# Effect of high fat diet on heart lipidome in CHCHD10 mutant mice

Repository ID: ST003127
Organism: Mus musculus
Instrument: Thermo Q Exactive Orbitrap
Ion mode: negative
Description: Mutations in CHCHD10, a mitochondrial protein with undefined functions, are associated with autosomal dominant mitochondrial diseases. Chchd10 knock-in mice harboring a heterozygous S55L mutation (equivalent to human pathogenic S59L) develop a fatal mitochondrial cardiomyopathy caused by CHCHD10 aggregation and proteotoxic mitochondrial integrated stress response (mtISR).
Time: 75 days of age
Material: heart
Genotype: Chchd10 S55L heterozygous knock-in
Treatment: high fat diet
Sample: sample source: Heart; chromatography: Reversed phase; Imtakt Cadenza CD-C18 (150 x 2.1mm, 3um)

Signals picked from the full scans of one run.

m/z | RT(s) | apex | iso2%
924.5604 | 952 | 8.7e4 | -
326.1873 | 952 | 7.7e4 | -
1570.0745 | 952 | 7.1e4 | -
960.5351 | 952 | 6.1e4 | -
242.1758 | 952 | 4.3e4 | -
834.5293 | 953 | 4.3e5 | -
988.5437 | 953 | 1.8e5 | -
1596.0939 | 953 | 5.3e4 | -
1048.5050 | 954 | 1.3e5 | -
1568.0660 | 954 | 1.1e5 | -
782.5343 | 954 | 1.0e5 | -
1581.0889 | 954 | 9.8e4 | -
1054.5222 | 954 | 9.8e4 | -
793.5221 | 954 | 8.7e4 | -
1002.5508 | 954 | 6.5e4 | -
807.5369 | 954 | 5.6e4 | -
986.5348 | 956 | 5.3e5 | -
935.5343 | 956 | 4.7e5 | 22
797.5347 | 956 | 2.7e5 | -
810.5289 | 956 | 2.6e5 | -
908.5192 | 956 | 2.4e5 | -
1559.1008 | 956 | 2.1e5 | 52
1002.5068 | 956 | 1.3e5 | -
970.5179 | 956 | 8.5e4 | -
294.1787 | 956 | 8.4e4 | -
1579.0902 | 956 | 8.3e4 | -
720.4969 | 956 | 8.2e4 | -
903.5334 | 957 | 2.4e5 | -
998.4907 | 957 | 1.6e5 | 61
780.5174 | 957 | 1.2e5 | -
619.4342 | 957 | 9.3e4 | -
1037.4953 | 958 | 1.1e5 | -
761.4947 | 958 | 8.2e4 | -
980.5168 | 959 | 4.0e5 | -
212.6426 | 959 | 3.4e5 | -
847.5334 | 959 | 2.8e5 | -
796.5138 | 959 | 2.2e5 | -
834.5656 | 959 | 1.1e5 | -
991.6393 | 959 | 9.6e4 | -
212.5197 | 959 | 8.5e4 | -
934.5224 | 960 | 3.9e5 | -
902.5308 | 960 | 3.4e5 | -
747.5659 | 960 | 2.5e5 | -
766.5384 | 960 | 1.4e5 | -
212.8935 | 960 | 1.4e5 | -
904.5374 | 960 | 9.3e4 | -
849.9000 | 960 | 8.2e4 | -
964.5410 | 961 | 1.1e5 | -
835.5698 | 961 | 1.0e5 | -
760.4927 | 962 | 2.2e5 | -
982.5250 | 962 | 9.3e4 | -
992.6412 | 962 | 8.9e4 | -
850.4921 | 964 | 4.6e5 | -
1055.5362 | 964 | 1.2e5 | -
1483.1011 | 964 | 9.7e4 | -
814.5605 | 965 | 4.4e5 | -
987.5385 | 965 | 3.3e5 | -
996.4924 | 965 | 1.4e5 | -
1266.9832 | 965 | 1.3e5 | -
733.5032 | 965 | 1.1e5 | -
212.7679 | 965 | 1.0e5 | -
887.5574 | 966 | 2.9e5 | -
1573.1222 | 966 | 8.0e4 | -
825.5244 | 967 | 1.3e5 | -
951.2349 | 967 | 7.4e4 | 44
970.5199 | 967 | 7.3e4 | -
807.5317 | 967 | 5.4e4 | -
799.5491 | 968 | 5.4e5 | -
1544.0692 | 968 | 4.2e5 | -
812.5235 | 968 | 2.2e5 | -
1480.0507 | 968 | 9.3e4 | -
602.8913 | 968 | 6.4e4 | -
860.5386 | 969 | 2.8e5 | -
866.5458 | 969 | 1.9e5 | -
1571.0860 | 969 | 1.2e5 | -
822.5285 | 969 | 6.7e4 | -
893.5663 | 971 | 3.4e5 | 21
823.4858 | 971 | 2.6e5 | -
801.5029 | 971 | 1.5e5 | -
1012.5499 | 971 | 1.3e5 | -
868.4645 | 971 | 1.3e5 | -
1045.5246 | 971 | 9.2e4 | -
888.5609 | 971 | 6.8e4 | -
944.5630 | 972 | 5.3e5 | 27
695.4626 | 972 | 1.8e5 | -
1576.0735 | 972 | 1.2e5 | 51
836.4832 | 972 | 1.0e5 | -
1221.7467 | 972 | 1.0e5 | -
846.5902 | 972 | 1.0e5 | -
1478.0208 | 972 | 8.2e4 | -
925.4401 | 972 | 8.0e4 | -
312.1717 | 972 | 7.8e4 | -
1502.0307 | 972 | 6.9e4 | -
833.5106 | 972 | 6.4e4 | -
874.4821 | 973 | 2.4e5 | 26
694.9942 | 973 | 1.8e5 | -
961.5485 | 973 | 1.2e5 | -
994.5257 | 973 | 1.1e5 | -
822.4702 | 973 | 9.4e4 | -
1510.0256 | 973 | 9.4e4 | -
